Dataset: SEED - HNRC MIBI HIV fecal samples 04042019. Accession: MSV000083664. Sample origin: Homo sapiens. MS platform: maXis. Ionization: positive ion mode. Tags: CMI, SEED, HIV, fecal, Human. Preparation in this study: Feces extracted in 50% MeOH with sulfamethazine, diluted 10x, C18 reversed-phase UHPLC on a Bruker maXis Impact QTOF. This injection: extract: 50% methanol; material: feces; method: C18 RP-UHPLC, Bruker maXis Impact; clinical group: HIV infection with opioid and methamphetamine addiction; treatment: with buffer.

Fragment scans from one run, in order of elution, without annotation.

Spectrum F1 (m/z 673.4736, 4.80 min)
73.035 (9%)
80.062 (10%)
87.052 (12%)
89.068 (56%)
102.077 (27%)
117.102 (5%)
124.092 (30%)
131.082 (6%)
133.098 (100%)
134.101 (6%)
144.090 (15%)
146.107 (18%)
155.113 (13%)
166.105 (12%)
168.122 (8%)
175.112 (5%)
177.128 (51%)
178.132 (4%)
188.120 (6%)
199.143 (6%)
210.136 (4%)
221.159 (14%)
265.188 (4%)

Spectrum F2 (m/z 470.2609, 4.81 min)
140.091 (3%)
154.107 (6%)
180.124 (7%)
246.140 (24%)
247.143 (4%)
274.172 (100%)
275.176 (19%)
470.261 (34%)

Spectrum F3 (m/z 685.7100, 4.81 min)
73.033 (8%)
80.060 (10%)
87.050 (11%)
89.066 (58%)
102.074 (26%)
117.098 (5%)
124.089 (32%)
131.079 (7%)
133.094 (100%)
134.098 (6%)
144.086 (16%)
146.103 (17%)
155.109 (14%)
166.100 (12%)
168.118 (8%)
175.108 (5%)
177.123 (55%)
178.127 (5%)
188.115 (8%)
190.132 (4%)
199.138 (6%)
210.130 (4%)
221.152 (15%)
232.145 (3%)
265.181 (5%)
393.234 (3%)

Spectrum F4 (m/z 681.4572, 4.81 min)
73.033 (8%)
80.060 (12%)
87.050 (12%)
89.066 (62%)
90.069 (4%)
102.074 (30%)
113.067 (4%)
117.098 (6%)
124.089 (30%)
131.078 (6%)
133.094 (100%)
134.098 (7%)
144.086 (14%)
146.103 (19%)
155.109 (14%)
166.100 (11%)
168.118 (7%)
175.108 (7%)
177.123 (53%)
178.126 (3%)
188.115 (6%)
190.132 (3%)
199.137 (5%)
210.130 (3%)
221.152 (15%)
265.180 (4%)
437.264 (3%)

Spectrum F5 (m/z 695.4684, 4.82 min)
73.033 (8%)
80.060 (10%)
87.050 (12%)
89.066 (57%)
90.069 (3%)
102.074 (26%)
113.067 (4%)
117.098 (6%)
124.089 (31%)
131.078 (8%)
133.094 (100%)
134.098 (7%)
144.086 (17%)
146.103 (17%)
155.109 (15%)
166.100 (12%)
168.118 (8%)
175.107 (6%)
177.123 (57%)
178.127 (4%)
188.115 (9%)
190.132 (4%)
199.137 (6%)
210.130 (4%)
221.153 (15%)
265.181 (5%)

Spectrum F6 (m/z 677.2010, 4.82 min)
73.033 (9%)
80.060 (11%)
87.050 (13%)
89.066 (56%)
102.074 (34%)
117.098 (5%)
124.089 (34%)
131.079 (7%)
133.094 (100%)
134.097 (7%)
144.085 (9%)
146.103 (16%)
155.109 (12%)
166.101 (9%)
168.118 (5%)
175.109 (5%)
177.123 (49%)
178.128 (3%)
188.115 (3%)
190.132 (3%)
199.138 (4%)
221.152 (10%)
265.181 (4%)

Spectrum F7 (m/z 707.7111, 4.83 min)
73.032 (8%)
80.058 (10%)
87.048 (13%)
89.064 (63%)
102.072 (27%)
113.064 (4%)
117.096 (5%)
124.086 (30%)
131.076 (8%)
133.092 (100%)
134.095 (7%)
144.083 (17%)
146.100 (17%)
155.106 (13%)
159.108 (3%)
166.097 (13%)
168.114 (8%)
175.104 (6%)
177.120 (55%)
178.123 (5%)
188.112 (8%)
190.128 (4%)
199.134 (5%)
210.125 (5%)
221.148 (15%)
232.139 (3%)
265.176 (5%)

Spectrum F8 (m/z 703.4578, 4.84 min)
73.032 (9%)
80.058 (11%)
87.048 (12%)
89.064 (59%)
102.072 (29%)
113.064 (4%)
117.096 (5%)
124.086 (36%)
131.076 (7%)
133.092 (100%)
134.095 (7%)
144.083 (15%)
146.100 (18%)
155.106 (13%)
166.097 (11%)
168.114 (7%)
175.104 (5%)
177.120 (55%)
178.122 (4%)
188.111 (7%)
190.128 (4%)
199.134 (6%)
210.125 (3%)
221.148 (16%)
265.176 (4%)

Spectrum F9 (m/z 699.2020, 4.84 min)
73.032 (11%)
80.058 (11%)
87.048 (13%)
89.064 (61%)
102.072 (32%)
113.065 (3%)
117.096 (5%)
124.086 (36%)
131.076 (7%)
133.092 (100%)
134.095 (7%)
144.083 (9%)
146.100 (18%)
155.106 (15%)
159.108 (3%)
166.097 (8%)
168.114 (7%)
175.104 (5%)
177.120 (48%)
178.123 (5%)
188.112 (4%)
190.129 (3%)
199.134 (4%)
221.148 (10%)
265.175 (3%)

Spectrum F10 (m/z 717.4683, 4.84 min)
73.032 (8%)
80.058 (8%)
87.048 (12%)
89.064 (55%)
102.072 (25%)
113.065 (4%)
117.096 (7%)
124.086 (33%)
131.075 (7%)
133.092 (100%)
134.095 (7%)
144.083 (15%)
146.100 (19%)
155.106 (13%)
166.097 (11%)
168.114 (8%)
175.103 (6%)
177.120 (54%)
178.123 (4%)
188.111 (8%)
190.128 (4%)
199.133 (5%)
210.125 (5%)
221.148 (15%)
232.139 (3%)
265.175 (5%)

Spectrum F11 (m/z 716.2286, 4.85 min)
73.032 (8%)
80.058 (8%)
87.048 (13%)
89.064 (57%)
102.072 (29%)
113.064 (4%)
117.096 (5%)
124.086 (34%)
131.076 (6%)
133.092 (100%)
134.095 (5%)
144.083 (13%)
146.100 (19%)
155.106 (15%)
166.097 (11%)
168.114 (7%)
175.104 (6%)
177.120 (54%)
178.123 (4%)
188.111 (7%)
190.128 (4%)
199.134 (6%)
210.125 (4%)
221.148 (16%)
265.176 (4%)

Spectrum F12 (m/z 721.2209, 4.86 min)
73.032 (11%)
80.059 (12%)
87.048 (15%)
89.064 (60%)
90.068 (4%)
102.073 (32%)
113.066 (5%)
117.097 (7%)
124.087 (34%)
131.077 (7%)
133.093 (100%)
134.096 (7%)
144.084 (10%)
146.101 (20%)
155.107 (13%)
159.110 (4%)
166.098 (7%)
168.116 (6%)
175.105 (6%)
177.121 (48%)
178.125 (4%)
188.112 (4%)
199.135 (4%)
221.149 (12%)

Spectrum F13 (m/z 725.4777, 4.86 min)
73.032 (9%)
80.059 (9%)
87.049 (12%)
89.064 (56%)
102.073 (25%)
111.079 (3%)
113.065 (5%)
117.097 (7%)
124.087 (31%)
131.077 (7%)
133.093 (100%)
134.096 (6%)
144.084 (13%)
146.101 (19%)
155.107 (15%)
159.109 (3%)
166.099 (10%)
168.115 (7%)
175.105 (5%)
177.121 (51%)
178.124 (3%)
188.112 (7%)
190.130 (4%)
199.135 (7%)
210.126 (4%)
221.150 (14%)
265.178 (5%)

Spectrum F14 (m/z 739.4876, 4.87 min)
73.032 (8%)
80.058 (8%)
87.049 (12%)
89.064 (59%)
102.073 (25%)
113.065 (4%)
117.097 (6%)
124.087 (31%)
131.077 (8%)
133.093 (100%)
134.096 (6%)
144.084 (15%)
146.101 (19%)
155.107 (15%)
166.098 (12%)
168.115 (8%)
175.105 (6%)
177.121 (53%)
178.124 (4%)
188.112 (6%)
190.130 (4%)
199.135 (6%)
210.127 (4%)
221.149 (16%)
265.178 (5%)

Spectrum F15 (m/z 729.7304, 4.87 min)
73.033 (9%)
80.059 (11%)
87.049 (12%)
89.064 (60%)
102.073 (30%)
113.065 (3%)
117.097 (6%)
124.087 (36%)
131.076 (8%)
133.092 (100%)
134.096 (6%)
144.084 (11%)
146.101 (16%)
155.107 (15%)
159.110 (3%)
166.098 (8%)
168.116 (8%)
175.105 (6%)
177.121 (49%)
178.124 (4%)
188.113 (5%)
199.135 (4%)
210.126 (3%)
221.150 (13%)
265.177 (4%)

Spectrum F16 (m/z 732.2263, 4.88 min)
73.032 (10%)
80.059 (10%)
87.049 (15%)
89.064 (62%)
102.073 (31%)
113.065 (4%)
115.081 (3%)
117.097 (6%)
124.087 (36%)
131.077 (7%)
133.093 (100%)
134.096 (6%)
144.084 (10%)
146.101 (19%)
155.107 (15%)
166.098 (8%)
168.115 (7%)
175.105 (6%)
177.121 (50%)
178.125 (5%)
188.113 (5%)
199.135 (6%)
221.149 (12%)
265.176 (4%)

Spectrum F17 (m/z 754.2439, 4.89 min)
73.032 (9%)
80.059 (10%)
87.049 (14%)
89.065 (63%)
102.073 (28%)
113.065 (4%)
117.097 (7%)
124.087 (35%)
131.077 (7%)
133.093 (100%)
134.096 (7%)
144.085 (11%)
146.101 (20%)
155.107 (15%)
166.099 (9%)
168.116 (8%)
175.105 (6%)
177.121 (51%)
178.125 (4%)
188.113 (5%)
190.130 (3%)
199.136 (6%)
221.150 (13%)
265.179 (4%)

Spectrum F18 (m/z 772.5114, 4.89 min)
73.033 (5%)
80.059 (6%)
87.049 (11%)
89.065 (54%)
102.073 (19%)
113.066 (4%)
117.097 (6%)
124.087 (26%)
131.077 (7%)
133.093 (100%)
134.096 (7%)
144.085 (18%)
146.101 (19%)
155.107 (14%)
166.099 (17%)
168.116 (9%)
175.105 (7%)
177.121 (60%)
178.125 (5%)
188.113 (11%)
190.130 (5%)
199.136 (7%)
210.127 (6%)
221.150 (19%)
232.141 (5%)
243.164 (3%)
254.156 (3%)
265.178 (7%)
309.207 (4%)

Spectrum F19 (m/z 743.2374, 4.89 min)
73.032 (9%)
80.059 (11%)
87.049 (13%)
89.065 (58%)
90.068 (3%)
102.073 (29%)
113.065 (3%)
117.097 (6%)
124.087 (35%)
131.077 (8%)
133.093 (100%)
134.096 (6%)
144.085 (9%)
146.102 (18%)
155.107 (14%)
166.099 (9%)
168.116 (6%)
175.105 (5%)
177.121 (49%)
178.125 (3%)
188.113 (4%)
190.130 (3%)
199.136 (4%)
221.150 (15%)
265.177 (4%)

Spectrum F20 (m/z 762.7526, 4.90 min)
73.033 (6%)
80.059 (9%)
87.049 (13%)
89.065 (60%)
102.073 (27%)
113.065 (4%)
117.097 (7%)
124.087 (35%)
131.077 (8%)
133.093 (100%)
134.096 (6%)
144.084 (12%)
146.102 (22%)
155.107 (15%)
159.110 (3%)
166.099 (8%)
168.116 (9%)
175.105 (6%)
177.121 (55%)
178.125 (4%)
188.113 (6%)
190.130 (4%)
199.135 (6%)
210.127 (4%)
221.150 (13%)
265.179 (4%)

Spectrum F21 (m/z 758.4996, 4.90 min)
73.033 (7%)
80.059 (9%)
87.049 (12%)
89.065 (60%)
102.073 (25%)
111.078 (3%)
113.066 (4%)
117.097 (9%)
124.087 (32%)
131.077 (9%)
133.093 (100%)
134.096 (6%)
144.084 (13%)
146.101 (20%)
155.107 (14%)
159.110 (3%)
166.099 (11%)
168.116 (8%)
175.106 (7%)
177.121 (55%)
178.124 (3%)
188.113 (7%)
190.130 (5%)
199.136 (6%)
221.150 (16%)
243.165 (3%)
265.179 (6%)
309.207 (4%)

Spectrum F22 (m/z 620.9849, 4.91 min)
73.030 (20%)
80.056 (18%)
87.046 (17%)
89.061 (75%)
90.065 (3%)
102.069 (41%)
111.074 (3%)
113.061 (4%)
115.077 (3%)
117.093 (5%)
124.083 (42%)
131.072 (6%)
133.088 (100%)
134.091 (6%)
144.079 (6%)
146.096 (18%)
155.101 (11%)
159.104 (3%)
166.092 (5%)
168.109 (6%)
175.098 (4%)
177.115 (43%)
178.119 (4%)
221.142 (9%)
540.014 (5%)

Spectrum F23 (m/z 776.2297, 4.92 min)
73.030 (9%)
80.056 (11%)
87.045 (14%)
89.061 (57%)
102.069 (28%)
113.062 (5%)
117.093 (6%)
124.083 (39%)
131.072 (8%)
133.088 (100%)
134.091 (7%)
144.079 (10%)
146.096 (20%)
155.101 (15%)
159.104 (3%)
166.093 (9%)
168.109 (6%)
175.099 (6%)
177.115 (47%)
178.117 (4%)
188.106 (4%)
190.123 (3%)
199.128 (6%)
221.141 (11%)
265.168 (4%)

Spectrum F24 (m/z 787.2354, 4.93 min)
73.030 (8%)
80.056 (9%)
87.046 (13%)
89.061 (54%)
102.069 (28%)
113.061 (4%)
117.093 (8%)
124.082 (33%)
131.072 (7%)
133.088 (100%)
134.091 (6%)
144.079 (10%)
146.096 (19%)
155.101 (15%)
166.093 (8%)
168.109 (8%)
175.099 (6%)
177.115 (49%)
178.119 (4%)
188.106 (6%)
190.123 (4%)
199.128 (7%)
221.141 (13%)
265.168 (4%)

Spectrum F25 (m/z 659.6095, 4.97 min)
73.030 (20%)
80.056 (18%)
87.045 (17%)
89.061 (77%)
90.065 (4%)
102.069 (41%)
111.074 (3%)
113.061 (4%)
117.092 (6%)
124.082 (41%)
131.072 (7%)
133.088 (100%)
134.091 (7%)
144.079 (7%)
146.096 (18%)
155.101 (12%)
159.103 (3%)
166.093 (4%)
168.109 (6%)
175.099 (5%)
177.114 (44%)
178.118 (3%)
199.128 (4%)
221.141 (9%)

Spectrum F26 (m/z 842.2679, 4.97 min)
73.029 (6%)
80.056 (8%)
87.045 (12%)
89.061 (54%)
102.069 (23%)
113.061 (5%)
117.092 (9%)
124.082 (31%)
131.072 (7%)
133.088 (100%)
134.091 (5%)
144.079 (11%)
146.096 (19%)
155.101 (16%)
166.092 (9%)
168.109 (9%)
175.099 (7%)
177.114 (55%)
178.117 (4%)
188.106 (7%)
190.123 (4%)
199.129 (6%)
210.119 (3%)
221.141 (15%)
265.168 (5%)
309.194 (3%)

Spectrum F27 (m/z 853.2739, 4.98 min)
73.030 (5%)
80.056 (9%)
87.045 (13%)
89.061 (49%)
102.069 (22%)
113.061 (4%)
117.093 (7%)
124.082 (30%)
131.072 (8%)
133.088 (100%)
134.091 (6%)
144.079 (11%)
146.096 (19%)
155.101 (15%)
159.103 (4%)
166.092 (11%)
168.109 (9%)
175.098 (6%)
177.114 (52%)
178.118 (4%)
188.106 (5%)
190.122 (4%)
199.127 (7%)
210.119 (4%)
221.141 (15%)
232.132 (3%)
265.168 (5%)

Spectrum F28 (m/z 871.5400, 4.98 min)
73.030 (5%)
80.056 (6%)
87.046 (12%)
89.061 (52%)
102.069 (19%)
113.061 (4%)
117.093 (8%)
124.082 (24%)
131.072 (9%)
133.088 (100%)
134.091 (6%)
144.079 (15%)
146.096 (17%)
155.101 (14%)
159.104 (4%)
166.092 (13%)
168.109 (9%)
175.098 (8%)
177.115 (56%)
178.118 (4%)
188.106 (10%)
190.123 (5%)
199.128 (7%)
210.119 (5%)
219.125 (3%)
221.141 (18%)
232.133 (5%)
243.154 (4%)
254.146 (3%)
265.168 (6%)
309.194 (4%)

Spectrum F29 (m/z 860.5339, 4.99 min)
73.030 (6%)
80.056 (7%)
87.046 (15%)
89.061 (56%)
102.069 (24%)
113.061 (5%)
117.092 (7%)
124.082 (29%)
131.072 (9%)
133.088 (100%)
134.091 (7%)
144.079 (13%)
146.096 (19%)
155.101 (14%)
159.103 (4%)
166.092 (12%)
168.109 (8%)
175.099 (8%)
177.115 (56%)
178.118 (4%)
188.105 (7%)
190.122 (6%)
199.128 (7%)
210.119 (4%)
219.126 (4%)
221.141 (17%)
232.132 (3%)
265.168 (5%)
309.194 (4%)

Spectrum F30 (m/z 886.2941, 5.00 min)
73.030 (5%)
80.056 (6%)
87.045 (13%)
89.061 (53%)
102.069 (20%)
113.061 (5%)
115.077 (3%)
117.093 (9%)
124.082 (25%)
131.072 (8%)
133.088 (100%)
134.091 (6%)
144.079 (13%)
146.096 (19%)
155.101 (13%)
159.103 (4%)
166.092 (11%)
168.109 (9%)
175.099 (8%)
177.115 (52%)
178.118 (4%)
188.106 (8%)
190.123 (5%)
199.128 (6%)
210.119 (4%)
219.125 (3%)
221.141 (17%)
232.132 (3%)
265.168 (6%)
309.194 (4%)

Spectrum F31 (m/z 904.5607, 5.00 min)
73.030 (3%)
80.056 (5%)
87.046 (12%)
89.061 (51%)
102.069 (14%)
113.061 (6%)
115.077 (3%)
117.092 (9%)
124.082 (22%)
131.072 (9%)
133.088 (100%)
134.091 (7%)
144.079 (17%)
146.096 (17%)
155.101 (12%)
159.104 (4%)
166.092 (17%)
168.109 (10%)
175.099 (9%)
177.115 (62%)
178.118 (5%)
188.106 (12%)
190.123 (7%)
199.128 (8%)
210.119 (7%)
219.125 (4%)
221.141 (22%)
232.133 (5%)
243.154 (4%)
254.146 (4%)
265.168 (8%)
309.194 (4%)
353.222 (3%)

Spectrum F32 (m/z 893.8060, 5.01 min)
73.030 (5%)
80.056 (5%)
87.046 (13%)
89.061 (50%)
102.069 (21%)
113.061 (6%)
117.092 (9%)
124.082 (25%)
131.072 (8%)
133.088 (100%)
134.091 (6%)
144.079 (16%)
146.096 (18%)
155.101 (14%)
159.104 (4%)
166.092 (14%)
168.110 (9%)
175.099 (7%)
177.114 (56%)
178.118 (4%)
188.106 (8%)
190.122 (5%)
199.128 (7%)
210.119 (5%)
219.125 (4%)
221.141 (17%)
232.132 (4%)
243.155 (3%)
265.168 (6%)
309.196 (3%)

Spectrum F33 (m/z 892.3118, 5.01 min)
73.030 (5%)
80.056 (6%)
87.045 (12%)
89.061 (52%)
102.069 (19%)
113.061 (5%)
117.092 (9%)
124.082 (24%)
131.072 (9%)
133.088 (100%)
134.092 (6%)
144.079 (14%)
146.096 (17%)
155.101 (12%)
157.088 (3%)
159.104 (5%)
161.120 (3%)
166.092 (13%)
168.110 (11%)
175.098 (8%)
177.115 (55%)
178.118 (4%)
188.105 (10%)
190.123 (5%)
199.128 (7%)
210.119 (6%)
221.141 (16%)
232.133 (3%)
265.167 (6%)
309.194 (4%)

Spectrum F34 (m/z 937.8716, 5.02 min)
73.033 (4%)
80.059 (3%)
87.049 (11%)
89.065 (48%)
102.073 (14%)
113.066 (5%)
115.081 (3%)
117.097 (8%)
124.088 (18%)
131.078 (9%)
133.093 (100%)
134.097 (7%)
144.085 (19%)
146.102 (15%)
155.108 (10%)
159.110 (4%)
166.100 (16%)
168.117 (8%)
175.106 (8%)
177.122 (57%)
178.126 (5%)
188.114 (11%)
190.131 (5%)
199.137 (7%)
210.128 (8%)
219.135 (4%)
221.151 (20%)
232.143 (6%)
243.164 (3%)
254.157 (5%)
265.179 (8%)
309.208 (4%)

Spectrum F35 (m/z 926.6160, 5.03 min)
73.033 (4%)
80.059 (5%)
87.049 (13%)
89.065 (49%)
102.073 (18%)
113.066 (5%)
117.098 (8%)
124.088 (23%)
131.077 (8%)
133.093 (100%)
134.097 (6%)
144.085 (15%)
146.102 (17%)
155.108 (12%)
159.111 (4%)
166.100 (14%)
168.117 (9%)
175.106 (7%)
177.122 (55%)
178.126 (4%)
188.114 (8%)
190.131 (5%)
199.137 (7%)
210.128 (7%)
219.134 (3%)
221.150 (18%)
232.142 (4%)
265.180 (7%)
309.207 (4%)

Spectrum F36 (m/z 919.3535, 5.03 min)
73.033 (5%)
80.059 (5%)
87.049 (15%)
89.065 (51%)
102.073 (18%)
113.066 (6%)
117.097 (9%)
124.088 (25%)
131.077 (8%)
133.094 (100%)
134.097 (5%)
144.085 (14%)
146.102 (19%)
155.108 (12%)
157.095 (3%)
159.111 (4%)
166.100 (15%)
168.116 (8%)
175.106 (9%)
177.122 (52%)
178.126 (3%)
188.114 (7%)
190.131 (5%)
199.136 (7%)
210.128 (5%)
219.135 (4%)
221.151 (17%)
232.142 (4%)
243.166 (4%)
265.180 (6%)
309.208 (4%)

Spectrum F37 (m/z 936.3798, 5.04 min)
73.033 (3%)
80.059 (5%)
87.049 (13%)
89.065 (51%)
102.074 (16%)
113.066 (5%)
117.098 (8%)
124.088 (21%)
131.078 (9%)
133.093 (100%)
134.097 (6%)
144.085 (18%)
146.102 (16%)
155.108 (12%)
157.094 (3%)
159.111 (5%)
166.100 (15%)
168.116 (9%)
175.106 (9%)
177.122 (61%)
178.126 (5%)
188.114 (11%)
190.131 (5%)
199.136 (8%)
210.129 (6%)
219.135 (4%)
221.151 (18%)
232.142 (5%)
243.165 (3%)
254.156 (3%)
265.180 (7%)
309.208 (4%)
353.237 (3%)

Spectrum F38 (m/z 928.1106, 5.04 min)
73.033 (5%)
80.059 (7%)
87.049 (13%)
89.065 (49%)
102.073 (18%)
113.065 (5%)
115.082 (4%)
117.098 (9%)
124.088 (25%)
131.078 (8%)
133.093 (100%)
134.097 (7%)
144.085 (15%)
146.102 (17%)
155.108 (16%)
157.094 (4%)
159.110 (3%)
166.100 (11%)
168.116 (9%)
175.106 (7%)
177.122 (58%)
178.126 (5%)
188.114 (10%)
190.130 (5%)
199.136 (7%)
210.128 (6%)
221.151 (17%)
232.142 (3%)
254.157 (3%)
265.180 (6%)
309.208 (4%)

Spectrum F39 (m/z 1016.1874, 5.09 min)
73.035 (3%)
80.061 (6%)
87.052 (10%)
89.068 (52%)
102.076 (10%)
113.068 (5%)
115.084 (4%)
117.101 (9%)
124.091 (18%)
131.081 (8%)
133.097 (100%)
134.100 (5%)
144.089 (21%)
146.106 (17%)
155.112 (7%)
157.100 (4%)
159.114 (5%)
161.130 (4%)
166.104 (20%)
168.121 (7%)
175.110 (9%)
177.127 (57%)
178.128 (4%)
188.119 (13%)
190.136 (5%)
199.141 (7%)
201.128 (4%)
210.134 (9%)
219.140 (5%)
221.157 (17%)
232.149 (10%)
243.171 (4%)
254.164 (5%)
265.185 (9%)
309.217 (5%)
353.246 (4%)

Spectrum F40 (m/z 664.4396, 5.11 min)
73.032 (18%)
80.059 (17%)
87.049 (18%)
89.065 (70%)
90.067 (4%)
102.073 (42%)
111.079 (3%)
113.066 (4%)
115.082 (3%)
117.096 (7%)
124.087 (39%)
131.077 (8%)
133.093 (100%)
134.097 (6%)
144.085 (15%)
146.101 (24%)
155.107 (13%)
159.110 (3%)
166.099 (9%)
168.116 (7%)
175.105 (5%)
177.121 (46%)
188.113 (7%)
190.130 (3%)
199.136 (4%)
221.150 (12%)
265.177 (4%)
393.231 (3%)
481.285 (3%)
